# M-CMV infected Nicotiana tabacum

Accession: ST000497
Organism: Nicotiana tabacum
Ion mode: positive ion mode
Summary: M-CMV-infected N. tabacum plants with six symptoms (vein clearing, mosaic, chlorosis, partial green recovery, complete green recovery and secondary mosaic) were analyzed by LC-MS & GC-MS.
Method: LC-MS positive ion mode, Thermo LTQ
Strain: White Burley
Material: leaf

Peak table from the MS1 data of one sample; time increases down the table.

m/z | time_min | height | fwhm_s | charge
286.1 | 1.16 | 1.8e4 | 2 | -
106.1 | 1.16 | 1.7e4 | 2 | -
308.2 | 1.16 | 1.6e4 | 2 | -
278.2 | 1.16 | 1.3e4 | 2 | -
440.9 | 1.17 | 4.4e4 | 9 | -
589.1 | 1.17 | 4.0e4 | 2 | 1
132.1 | 1.17 | 2.4e4 | 2 | -
322.3 | 1.17 | 2.2e4 | 3 | -
190.1 | 1.17 | 1.8e4 | 5 | -
423.0 | 1.17 | 1.6e4 | 2 | 1
591.1 | 1.17 | 1.4e4 | 2 | 1
294.1 | 1.17 | 9.0e3 | 3 | -
123.0 | 1.17 | 2.7e4 | 2 | -
638.1 | 1.17 | 1.5e4 | 1 | -
314.1 | 1.18 | 2.1e4 | 4 | -
209.3 | 1.18 | 1.6e4 | 2 | -
130.3 | 1.18 | 8.7e3 | 3 | -
249.9 | 1.19 | 8.3e3 | 1 | -
247.0 | 1.20 | 1.8e4 | 4 | -
235.2 | 1.20 | 1.4e4 | 4 | -
515.5 | 1.20 | 1.1e4 | 2 | 1
223.1 | 1.22 | 3.0e4 | 6 | -
362.1 | 1.22 | 2.6e4 | 5 | -
236.0 | 1.22 | 2.0e4 | 5 | -
238.1 | 1.22 | 9.9e3 | 6 | -
355.0 | 1.22 | 2.2e4 | 4 | -
360.3 | 1.22 | 1.8e4 | 3 | -
80.2 | 1.22 | 1.6e4 | 5 | -
237.0 | 1.22 | 1.3e4 | 2 | -
364.2 | 1.22 | 9.0e3 | 2 | -
331.0 | 1.22 | 8.3e3 | 3 | -
646.8 | 1.22 | 8.2e3 | 2 | -
170.1 | 1.25 | 3.5e4 | 2 | -
144.1 | 1.25 | 3.1e4 | 2 | -
160.2 | 1.25 | 2.9e4 | 7 | -
138.1 | 1.25 | 2.0e4 | 2 | -
440.1 | 1.26 | 2.3e4 | 4 | -
224.9 | 1.26 | 2.1e4 | 2 | -
110.3 | 1.26 | 1.4e4 | 2 | -
158.2 | 1.26 | 1.0e4 | 2 | -
239.0 | 1.26 | 8.2e3 | 2 | -
401.6 | 1.26 | 3.5e4 | 2 | 1
258.1 | 1.26 | 2.6e4 | 2 | -
406.9 | 1.26 | 2.5e4 | 3 | -
110.9 | 1.26 | 1.7e4 | 8 | -
352.3 | 1.26 | 1.6e4 | 2 | -
615.0 | 1.26 | 1.4e4 | 2 | 1
522.1 | 1.26 | 1.3e4 | 4 | 1
436.0 | 1.26 | 1.2e4 | 3 | -
400.8 | 1.26 | 9.8e3 | 1 | -
214.2 | 1.26 | 8.9e3 | 7 | -
292.2 | 1.27 | 4.3e4 | 2 | 1
363.9 | 1.27 | 1.1e4 | 2 | -
316.1 | 1.28 | 3.7e4 | 2 | 1
224.1 | 1.28 | 2.4e4 | 7 | -
346.3 | 1.28 | 8.7e3 | 2 | -
344.2 | 1.29 | 1.9e4 | 2 | -
227.1 | 1.29 | 1.8e4 | 3 | -
341.2 | 1.29 | 1.6e4 | 2 | -
338.9 | 1.30 | 2.6e4 | 2 | 1
245.2 | 1.30 | 1.6e4 | 3 | -
296.1 | 1.30 | 1.2e4 | 2 | -
233.3 | 1.30 | 8.6e3 | 4 | -
439.1 | 1.32 | 4.5e4 | 2 | -
266.9 | 1.32 | 3.0e4 | 1 | -
234.0 | 1.32 | 2.7e4 | 2 | -
321.2 | 1.32 | 2.6e4 | 2 | -
366.1 | 1.32 | 2.3e4 | 2 | -
129.1 | 1.32 | 1.5e4 | 6 | -
107.0 | 1.32 | 4.7e4 | 2 | -
206.1 | 1.32 | 3.9e4 | 2 | -
515.4 | 1.32 | 2.6e4 | 2 | 1
288.1 | 1.32 | 2.0e4 | 3 | -
290.1 | 1.32 | 2.0e4 | 2 | -
322.1 | 1.32 | 1.7e4 | 2 | -
289.2 | 1.32 | 1.1e4 | 2 | -
147.1 | 1.33 | 3.7e4 | 3 | -
413.4 | 1.33 | 1.7e4 | 1 | 1
131.1 | 1.33 | 1.6e4 | 13 | -
221.3 | 1.33 | 1.5e4 | 3 | -
251.3 | 1.33 | 1.0e4 | 2 | -
294.2 | 1.33 | 8.8e3 | 3 | -
440.9 | 1.34 | 2.2e4 | 2 | -
341.0 | 1.34 | 2.1e4 | 2 | -
194.1 | 1.34 | 1.5e4 | 18 | -
346.4 | 1.34 | 9.9e3 | 5 | -
292.0 | 1.34 | 9.7e3 | 3 | -
177.1 | 1.34 | 9.5e3 | 2 | -
271.2 | 1.34 | 8.6e3 | 6 | -
461.2 | 1.34 | 2.6e4 | 1 | -
274.1 | 1.34 | 2.3e4 | 2 | -
309.0 | 1.34 | 9.1e3 | 5 | -
121.1 | 1.35 | 1.9e4 | 2 | -
270.2 | 1.35 | 1.7e4 | 3 | -
315.2 | 1.35 | 1.5e4 | 1 | -
312.2 | 1.35 | 1.4e4 | 2 | -
244.0 | 1.35 | 1.2e4 | 2 | -
275.2 | 1.35 | 9.0e3 | 2 | -
348.2 | 1.35 | 9.0e3 | 2 | -
463.2 | 1.35 | 8.8e3 | 3 | -
269.3 | 1.35 | 8.4e3 | 3 | -
330.1 | 1.35 | 8.4e3 | 2 | -
378.0 | 1.36 | 4.3e4 | 2 | 1
416.1 | 1.36 | 4.0e4 | 2 | 1
82.8 | 1.36 | 2.0e4 | 2 | -
347.1 | 1.36 | 1.6e4 | 4 | -
249.1 | 1.36 | 1.6e4 | 4 | -
317.0 | 1.36 | 1.5e4 | 2 | -
477.1 | 1.36 | 1.5e4 | 2 | 1
464.1 | 1.36 | 1.4e4 | 2 | 1
609.4 | 1.36 | 1.1e4 | 2 | -
616.2 | 1.36 | 9.2e3 | 3 | -
232.2 | 1.36 | 8.5e3 | 10 | -
366.4 | 1.36 | 2.7e4 | 1 | -
208.2 | 1.36 | 2.3e4 | 2 | -
318.0 | 1.36 | 1.6e4 | 2 | -
342.3 | 1.36 | 9.1e3 | 6 | -
319.1 | 1.36 | 9.1e3 | 3 | -
610.2 | 1.36 | 8.8e3 | 4 | -
385.3 | 1.36 | 8.7e3 | 2 | -
375.1 | 1.37 | 4.2e4 | 2 | 1
359.1 | 1.37 | 2.4e4 | 2 | 1
357.3 | 1.37 | 2.4e4 | 2 | -
368.1 | 1.37 | 2.1e4 | 4 | -
343.2 | 1.37 | 1.8e4 | 2 | -
209.2 | 1.37 | 1.4e4 | 2 | -
341.1 | 1.37 | 1.0e4 | 2 | -
358.3 | 1.37 | 1.0e4 | 2 | -
390.2 | 1.37 | 9.4e3 | 3 | -
429.9 | 1.37 | 2.5e4 | 2 | 1
374.3 | 1.37 | 1.7e4 | 2 | -
142.1 | 1.37 | 1.6e4 | 2 | -
425.7 | 1.37 | 1.2e4 | 2 | -
310.2 | 1.37 | 1.2e4 | 2 | -
95.2 | 1.37 | 1.1e4 | 4 | -
261.9 | 1.38 | 2.6e4 | 2 | -
106.0 | 1.38 | 1.6e4 | 12 | -
263.2 | 1.38 | 1.4e4 | 2 | -
426.3 | 1.38 | 8.3e3 | 3 | -
267.3 | 1.39 | 5.0e4 | 2 | -
113.1 | 1.39 | 3.0e4 | 2 | -
542.2 | 1.39 | 2.4e4 | 2 | 1
145.1 | 1.39 | 2.4e4 | 18 | -
177.1 | 1.39 | 2.4e4 | 6 | -
734.0 | 1.39 | 1.9e4 | 2 | -
305.2 | 1.39 | 1.7e4 | 3 | -
174.1 | 1.39 | 1.5e4 | 4 | -
453.9 | 1.39 | 1.2e4 | 2 | -
229.2 | 1.39 | 1.0e4 | 9 | -
314.2 | 1.39 | 9.2e3 | 5 | -
344.2 | 1.39 | 8.3e3 | 2 | -
441.1 | 1.40 | 4.8e4 | 3 | 1
160.3 | 1.40 | 2.5e4 | 7 | -
241.2 | 1.40 | 2.1e4 | 14 | -
307.3 | 1.40 | 1.4e4 | 4 | -
361.0 | 1.40 | 1.3e4 | 2 | -
156.2 | 1.40 | 1.3e4 | 2 | -
235.2 | 1.40 | 1.2e4 | 5 | -
193.1 | 1.40 | 2.4e4 | 3 | -
324.9 | 1.40 | 2.3e4 | 3 | -
260.3 | 1.40 | 1.7e4 | 3 | -
248.0 | 1.40 | 1.7e4 | 3 | -
236.1 | 1.40 | 1.5e4 | 6 | -
281.2 | 1.41 | 1.3e4 | 4 | -
261.2 | 1.42 | 4.1e4 | 2 | -
330.2 | 1.42 | 3.4e4 | 3 | -
391.2 | 1.42 | 2.1e4 | 12 | -
440.8 | 1.42 | 1.8e4 | 3 | -
599.6 | 1.42 | 1.4e4 | 4 | -
119.0 | 1.42 | 4.5e4 | 2 | -
141.1 | 1.42 | 1.9e4 | 3 | -
395.9 | 1.42 | 1.5e4 | 3 | -
322.1 | 1.42 | 1.5e4 | 2 | -
395.2 | 1.42 | 1.4e4 | 3 | -
684.2 | 1.42 | 1.0e4 | 3 | 1
408.2 | 1.42 | 8.3e3 | 2 | -
192.1 | 1.43 | 2.0e4 | 5 | -
85.0 | 1.43 | 1.5e4 | 9 | -
284.2 | 1.43 | 8.9e3 | 3 | -
221.1 | 1.44 | 1.0e4 | 3 | -
226.1 | 1.45 | 3.6e4 | 2 | -
300.2 | 1.45 | 1.7e4 | 2 | -
344.1 | 1.45 | 1.2e4 | 2 | -
296.1 | 1.45 | 1.2e4 | 4 | -
225.2 | 1.45 | 1.1e4 | 9 | -
291.2 | 1.45 | 2.3e4 | 2 | 1
286.2 | 1.45 | 2.2e4 | 2 | -
319.0 | 1.46 | 3.3e4 | 2 | 1
204.2 | 1.46 | 3.2e4 | 12 | -
233.2 | 1.46 | 1.0e4 | 6 | -
410.0 | 1.47 | 2.7e4 | 2 | 1
303.5 | 1.47 | 2.1e4 | 5 | -
306.3 | 1.47 | 1.5e4 | 2 | -
298.0 | 1.47 | 1.4e4 | 2 | -
322.2 | 1.47 | 1.3e4 | 2 | -
435.5 | 1.47 | 9.8e3 | 2 | -
149.1 | 1.48 | 3.5e4 | 20 | -
212.1 | 1.48 | 1.5e4 | 3 | -
254.2 | 1.48 | 1.3e4 | 2 | -
195.9 | 1.49 | 4.5e4 | 9 | -
